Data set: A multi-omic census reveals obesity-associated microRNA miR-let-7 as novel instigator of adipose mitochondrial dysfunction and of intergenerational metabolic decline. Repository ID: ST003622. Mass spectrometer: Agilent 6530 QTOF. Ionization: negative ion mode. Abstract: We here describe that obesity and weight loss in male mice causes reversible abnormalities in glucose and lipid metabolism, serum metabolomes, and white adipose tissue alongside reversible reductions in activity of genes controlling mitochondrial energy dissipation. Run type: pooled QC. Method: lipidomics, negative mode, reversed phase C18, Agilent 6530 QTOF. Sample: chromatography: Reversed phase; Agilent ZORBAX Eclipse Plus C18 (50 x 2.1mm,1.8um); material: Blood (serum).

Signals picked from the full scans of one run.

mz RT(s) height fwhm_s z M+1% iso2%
771.251 166 1.1e3 9 - - -
429.224 166 1.9e3 6 - - -
401.135 166 1.4e3 10 - - -
915.531 166 1.2e3 6 1 82 -
903.453 167 2.1e3 5 1 47 -
375.214 167 2.1e3 4 - - -
620.366 167 1.8e3 6 - - -
473.259 167 1.8e3 5 - - -
909.465 167 1.7e3 4 1 50 -
365.223 167 1.5e3 4 - - -
511.224 167 1.3e3 7 - - -
221.004 167 1.2e3 2 - - -
283.262 167 3.2e3 16 - - -
347.219 167 2.7e3 5 - - -
497.215 167 2.5e3 4 1 28 -
883.673 167 2.1e3 4 1 56 -
965.679 167 1.9e3 4 1 72 -
657.438 167 1.7e3 4 - - -
485.222 167 1.5e3 3 - - -
909.479 167 1.4e3 5 1 61 -
422.134 167 1.4e3 3 - - -
1047.685 167 1.3e3 3 1 84 -
900.526 167 1.3e3 7 - - -
985.460 167 1.1e3 5 - - -
459.213 168 2.6e3 6 1 28 -
412.212 168 2.2e3 7 - - -
689.248 168 2.1e3 9 1 39 -
1038.736 168 2.1e3 4 1 70 33
1200.236 168 2.0e3 7 1 43 -
520.226 168 1.8e3 8 - - -
740.444 168 1.6e3 5 - - -
503.254 168 1.6e3 7 - - -
668.406 168 1.5e3 7 1 66 -
416.218 168 1.4e3 4 - - -
433.325 168 1.3e3 5 - - -
555.257 168 1.2e3 5 - - -
793.460 168 3.2e3 4 1 66 -
573.241 168 3.0e3 6 1 43 -
337.209 168 2.7e3 2 - - -
495.366 168 2.6e3 10 - - -
821.478 168 2.4e3 5 1 53 -
677.451 168 2.4e3 4 1 55 -
666.433 168 1.4e3 2 - - -
679.435 168 1.3e3 4 - - -
759.456 168 1.3e3 6 - - -
823.499 168 1.2e3 7 - - -
541.214 168 1.2e3 7 - - -
872.497 168 1.1e3 5 - - -
433.330 168 1.1e3 9 - - -
463.207 169 3.1e3 6 1 32 -
496.369 169 1.5e3 6 - - -
425.222 169 1.3e3 3 - - -
931.673 169 1.2e3 4 1 60 -
655.245 169 1.1e3 7 - - -
386.321 169 2.6e3 4 - - -
461.219 169 2.5e3 6 - - -
735.459 169 2.0e3 3 - - -
907.672 169 1.3e3 3 1 63 -
875.471 169 1.3e3 5 1 73 -
848.525 169 1.1e3 6 1 70 -
388.211 170 2.3e3 6 - - -
401.208 170 1.8e3 5 - - -
851.466 170 1.7e3 5 1 43 -
371.220 170 1.6e3 5 - - -
692.414 170 1.4e3 7 - - -
469.261 170 1.4e3 7 - - -
848.537 170 1.2e3 10 - - -
644.362 170 1.1e3 5 - - -
291.202 170 2.2e3 9 - - -
339.204 170 1.7e3 3 - - -
543.225 170 1.5e3 4 - - -
631.246 170 1.4e3 6 - - -
689.421 171 1.8e3 4 1 62 -
729.454 171 1.6e3 7 1 55 -
319.230 171 1.4e3 19 - - -
325.183 172 1.3e3 19 - - -
352.211 172 1.1e3 26 - - -
335.219 173 1.9e3 46 - - -
422.146 173 1.4e3 3 - - -
493.335 173 2.5e3 5 1 32 -
397.224 173 1.7e3 7 - - -
359.000 173 1.2e3 9 - - -
499.173 174 3.2e3 11 1 27 -
337.229 174 2.7e3 3 - - -
475.209 174 1.5e3 10 - - -
225.004 174 1.8e3 8 - - -
217.122 175 1.7e3 13 - - -
165.040 175 1.5e3 7 - - -
195.080 175 1.3e3 6 - - -
158.938 175 1.2e3 6 - - -
541.368 175 1.2e3 3 - - -
397.229 176 1.6e3 10 - - -
636.421 176 1.5e3 8 1 59 -
709.018 176 1.3e3 8 - - -
358.996 176 1.3e3 4 - - -
403.003 176 1.1e3 20 - - -
266.148 176 1.1e3 6 - - -
305.223 176 2.3e3 4 - - -
508.352 176 1.6e3 8 - - -
138.019 176 1.4e3 8 - - -
225.058 176 1.4e3 5 - - -
91.022 177 1.5e3 5 - - -
645.130 177 1.4e3 5 - - -
225.062 177 1.4e3 4 - - -
441.257 177 1.2e3 5 - - -
181.070 177 1.6e3 22 - - -
146.971 177 1.3e3 3 - - -
624.392 177 1.3e3 7 - - -
490.281 178 1.8e3 34 1 39 -
101.933 178 1.1e3 22 - - -
300.008 178 1.1e3 5 - - -
297.068 178 1.2e3 4 - - -
576.427 179 1.4e3 8 - - -
373.013 179 1.3e3 10 - - -
219.003 179 1.1e3 20 - - -
685.432 179 2.0e3 7 1 48 -
473.277 179 1.7e3 10 - - -
335.036 179 1.5e3 8 - - -
319.236 179 1.5e3 10 - - -
294.179 179 1.3e3 20 - - -
639.450 180 1.5e3 6 - - -
335.033 180 1.5e3 29 - - -
569.231 180 1.3e3 9 - - -
482.154 180 1.1e3 4 - - -
557.452 180 1.3e3 6 1 52 -
203.032 180 1.2e3 3 - - -
479.255 181 2.3e3 6 - - -
597.366 181 1.8e3 5 - - -
735.465 181 1.5e3 9 - - -
417.230 181 1.3e3 7 - - -
599.220 181 1.3e3 6 - - -
792.858 181 1.2e3 24 - - -
975.681 181 2.7e3 4 1 62 25
197.963 181 2.1e3 23 - - -
578.229 181 2.1e3 7 - - -
449.250 181 2.1e3 6 - - -
277.184 181 1.9e3 8 - - -
283.038 181 1.8e3 5 - - -
531.251 181 1.7e3 7 - - -
713.438 181 1.6e3 7 1 66 -
607.462 181 1.6e3 4 1 58 -
209.004 181 1.4e3 16 - - -
767.440 181 1.2e3 3 - - -
803.498 181 1.1e3 4 - - -
669.426 181 1.1e3 7 - - -
313.191 182 3.3e3 6 - - -
351.223 182 3.0e3 5 - - -
473.210 182 2.9e3 7 1 32 -
116.971 182 2.7e3 59 - - -
596.365 182 2.5e3 5 - - -
1051.668 182 2.4e3 4 1 69 -
937.456 182 2.1e3 6 1 42 -
454.117 182 2.1e3 7 - - -
422.130 182 2.0e3 4 - - -
610.436 182 1.7e3 3 - - -
689.466 182 1.7e3 2 - - -
1133.671 182 1.5e3 4 1 74 -
118.969 182 1.4e3 24 - - -
431.186 182 1.3e3 3 - - -
403.124 182 1.3e3 6 - - -
643.229 182 1.2e3 5 - - -
678.373 182 1.2e3 4 - - -
861.469 182 3.3e3 6 1 47 -
584.247 182 3.1e3 6 1 28 -
811.675 182 3.0e3 4 1 70 22
397.243 182 2.8e3 7 - - -
741.232 182 2.5e3 7 1 37 -
517.215 182 2.3e3 6 - - -
887.662 182 2.0e3 3 1 47 -
969.667 182 2.0e3 4 1 66 -
225.008 182 1.9e3 7 - - -
1057.684 182 1.8e3 5 1 59 -
555.215 182 1.7e3 7 - - -
352.217 182 1.7e3 10 - - -
493.252 182 1.6e3 5 - - -
422.215 182 1.6e3 4 - - -
531.258 182 1.5e3 3 - - -
631.429 182 1.5e3 5 1 52 -
477.198 182 1.5e3 5 - - -
1019.458 182 1.4e3 5 - - -
943.474 182 1.4e3 7 1 63 -
653.213 182 1.3e3 8 - - -
803.509 182 1.3e3 6 - - -
377.092 182 1.2e3 18 - - -
321.000 182 1.1e3 15 - - -
323.219 183 2.9e3 8 1 28 -
253.031 183 1.9e3 25 - - -
412.255 183 1.9e3 5 - - -
375.181 183 1.5e3 6 - - -
1215.671 183 1.3e3 4 - - -
395.204 183 1.3e3 5 - - -
487.230 183 1.9e3 9 - - -
340.124 183 1.7e3 46 - - -
750.532 184 2.4e3 5 1 50 -
306.026 184 2.1e3 54 - - -
405.223 184 2.1e3 7 - - -
823.236 184 1.6e3 9 - - -
430.156 184 1.5e3 32 - - -
583.460 184 1.3e3 4 - - -
447.342 184 1.2e3 3 - - -
747.250 184 1.7e3 9 1 35 -
665.469 184 1.3e3 3 - - -
365.255 184 1.3e3 10 - - -
666.248 184 1.3e3 8 - - -
398.234 184 1.1e3 10 - - -
469.259 185 2.1e3 5 - - -
358.996 185 1.4e3 13 - - -
157.122 185 1.2e3 6 - - -
277.188 185 1.6e3 8 - - -
737.506 185 1.5e3 3 - - -
171.099 185 1.4e3 3 - - -
388.029 185 1.3e3 30 - - -
655.425 185 1.2e3 11 - - -
447.344 185 1.2e3 22 - - -
641.416 186 2.8e3 11 1 55 -
242.174 186 2.0e3 5 - - -
138.020 186 1.2e3 13 - - -
509.330 186 2.7e3 5 - - -
819.522 186 1.4e3 5 - - -
633.031 186 1.2e3 6 - - -
233.028 186 1.1e3 9 - - -
113.071 187 2.5e3 10 - - -
551.030 187 2.0e3 8 - - -
759.496 187 1.6e3 4 - - -
374.996 187 1.4e3 3 - - -
311.169 187 1.3e3 13 - - -
619.391 187 1.2e3 8 - - -
762.532 188 2.7e3 4 1 47 -
499.175 188 2.5e3 4 - - -
283.033 188 1.4e3 3 - - -
835.520 188 1.2e3 8 - - -
239.093 188 2.3e3 7 - - -
130.943 188 1.5e3 6 - - -
423.144 188 1.4e3 3 - - -
373.013 188 1.4e3 9 - - -
621.000 188 1.3e3 6 - - -
709.024 188 1.2e3 4 - - -
627.017 189 2.1e3 7 - - -
592.446 189 2.0e3 7 - - -
101.002 189 1.9e3 27 - - -
441.254 189 1.5e3 3 - - -
233.025 189 1.1e3 3 - - -
224.024 189 2.7e3 75 - - -
306.023 189 1.7e3 4 - - -
197.052 189 1.5e3 5 - - -
620.446 189 1.4e3 7 - - -
309.175 190 3.2e3 48 - - -
493.254 190 1.9e3 5 - - -
293.243 190 1.5e3 6 - - -
217.121 190 1.8e3 8 - - -
171.096 190 1.3e3 6 - - -
559.467 191 3.0e3 7 1 36 -
619.403 191 1.1e3 2 - - -
633.482 191 2.3e3 4 1 52 -
715.477 191 2.0e3 10 1 57 -
723.470 191 1.7e3 6 - - -
642.470 191 1.4e3 7 - - -
776.543 192 1.7e3 4 1 78 -
625.234 192 1.4e3 7 - - -
475.263 192 3.3e3 8 1 28 -
495.366 192 3.1e3 7 1 40 -
683.462 192 2.8e3 5 - - -
546.418 192 2.4e3 9 - - -
989.486 192 2.1e3 6 1 62 -
995.504 192 1.5e3 8 1 61 -
1203.254 192 1.5e3 7 - - -
576.427 192 1.3e3 7 - - -
319.228 192 1.2e3 10 - - -
403.120 192 1.2e3 37 - - -
423.267 193 3.4e3 5 1 33 31
505.267 193 2.4e3 6 - - -
692.264 193 1.4e3 8 - - -
644.368 193 1.4e3 4 - - -
1193.962 193 1.4e3 4 1 84 -
670.477 193 1.3e3 5 - - -
775.495 193 1.3e3 8 - - -
345.262 193 1.3e3 8 - - -
597.226 193 1.2e3 3 - - -
585.216 193 1.2e3 4 - - -
280.981 193 1.1e3 4 - - -
679.228 193 1.1e3 7 - - -
1047.710 193 3.0e3 4 1 72 29
276.991 193 2.8e3 165 - - -
431.235 193 2.5e3 5 - - -
543.233 193 2.5e3 6 1 31 34
1135.731 193 2.5e3 4 1 69 -
581.229 193 2.0e3 7 - - -
155.002 193 1.9e3 15 - - -
601.452 193 1.8e3 5 - - -
513.243 193 1.7e3 9 - - -
557.273 193 1.6e3 3 - - -
727.493 193 1.6e3 5 1 56 -
375.176 193 1.4e3 4 - - -
721.460 193 1.2e3 7 1 56 -
1217.735 193 1.2e3 5 1 80 -
1351.950 193 1.2e3 4 1 85 -
449.359 193 1.2e3 11 - - -
457.203 193 1.1e3 2 - - -
1129.715 194 3.1e3 4 1 66 30
965.708 194 2.7e3 5 1 68 33
623.377 194 2.7e3 5 - - -
421.209 194 2.5e3 6 1 38 -
503.213 194 2.1e3 5 - - -
422.132 194 1.9e3 6 - - -
277.184 194 1.9e3 5 - - -
1211.715 194 1.4e3 4 1 76 -
1071.490 194 1.2e3 7 - - -
1202.251 194 2.9e3 7 - - -
765.469 194 1.9e3 4 1 49 -
767.249 195 2.4e3 9 1 47 -
448.236 195 2.2e3 5 - - -
341.203 195 1.7e3 7 - - -
461.356 195 1.5e3 6 - - -
443.249 195 1.1e3 8 - - -
773.266 195 1.7e3 10 1 39 -
647.416 196 1.9e3 8 1 48 -
791.492 196 1.3e3 8 1 66 -
597.384 196 2.0e3 7 - - -
849.251 196 1.4e3 11 1 41 -
619.410 197 1.2e3 6 - - -
419.239 197 2.4e3 9 - - -
221.005 198 1.1e3 14 - - -
634.470 198 2.1e3 8 1 45 -
635.467 198 1.3e3 6 - - -
300.010 198 1.1e3 6 - - -
475.212 199 1.3e3 17 - - -
632.453 199 1.2e3 8 - - -
446.201 199 3.1e3 9 - - -
423.147 199 1.4e3 7 - - -
464.015 199 1.2e3 19 - - -
257.236 199 1.1e3 4 - - -
976.512 199 1.1e3 7 1 48 -
197.049 200 1.7e3 28 - - -
437.268 200 1.7e3 5 1 31 -
277.185 200 1.6e3 3 - - -
311.170 200 1.2e3 12 - - -
536.385 200 1.2e3 2 - - -
113.071 201 2.7e3 7 - - -
544.383 201 2.1e3 6 1 40 -
225.007 201 1.6e3 17 - - -
656.885 201 1.2e3 9 - - -
233.027 201 2.0e3 26 - - -
731.471 201 1.4e3 7 1 56 -
181.068 201 1.3e3 11 - - -
219.008 201 1.2e3 4 - - -
217.121 202 1.8e3 5 - - -
607.423 202 2.3e3 5 - - -
573.437 202 2.2e3 10 - - -
495.267 202 2.1e3 5 - - -
101.001 202 2.0e3 8 - - -
239.086 202 2.0e3 4 - - -
790.565 202 1.5e3 5 - - -
397.226 202 1.5e3 43 - - -
642.436 203 1.8e3 6 1 58 -
351.249 203 3.1e3 11 - - -
121.031 203 1.8e3 123 - - -
373.010 203 1.4e3 4 - - -
563.433 203 1.2e3 7 - - -
671.448 204 2.0e3 7 - - -
747.467 204 1.5e3 13 1 58 -
358.994 204 1.2e3 3 - - -
333.275 205 1.6e3 5 - - -
388.027 205 1.1e3 8 - - -
203.027 206 1.2e3 14 - - -
672.453 206 1.2e3 4 - - -
101.019 206 1.1e3 3 - - -
686.463 206 3.0e3 8 1 38 -
638.438 207 2.5e3 6 1 50 -
471.269 207 1.5e3 6 - - -
423.144 207 1.4e3 15 - - -
614.442 207 1.4e3 9 1 52 -
209.002 207 1.2e3 4 - - -
239.090 208 3.0e3 10 - - -
1002.528 208 1.5e3 6 1 65 -
113.070 208 2.6e3 4 - - -
253.030 208 1.4e3 12 - - -
719.151 208 1.1e3 4 1 71 87
315.078 208 1.1e3 4 - - -
225.061 209 2.3e3 4 - - -
277.182 209 1.2e3 8 - - -
687.456 210 1.9e3 11 1 48 -
101.005 210 1.5e3 3 - - -
154.999 211 1.6e3 6 - - -
664.451 211 1.4e3 6 1 56 -
703.443 211 1.4e3 8 1 55 -
340.123 211 1.2e3 25 - - -
621.433 211 1.2e3 7 - - -
684.886 211 1.1e3 6 - - -
217.122 212 1.8e3 8 - - -
300.008 212 1.3e3 19 - - -
195.082 212 1.5e3 17 - - -
181.071 213 1.6e3 16 - - -
225.011 213 1.5e3 3 - - -
138.020 213 1.4e3 27 - - -
296.265 214 2.4e3 7 - - -
627.425 214 1.8e3 7 - - -
659.434 214 1.5e3 9 - - -
738.456 214 1.5e3 7 1 42 -
377.266 214 1.5e3 5 - - -
160.973 214 1.2e3 18 - - -
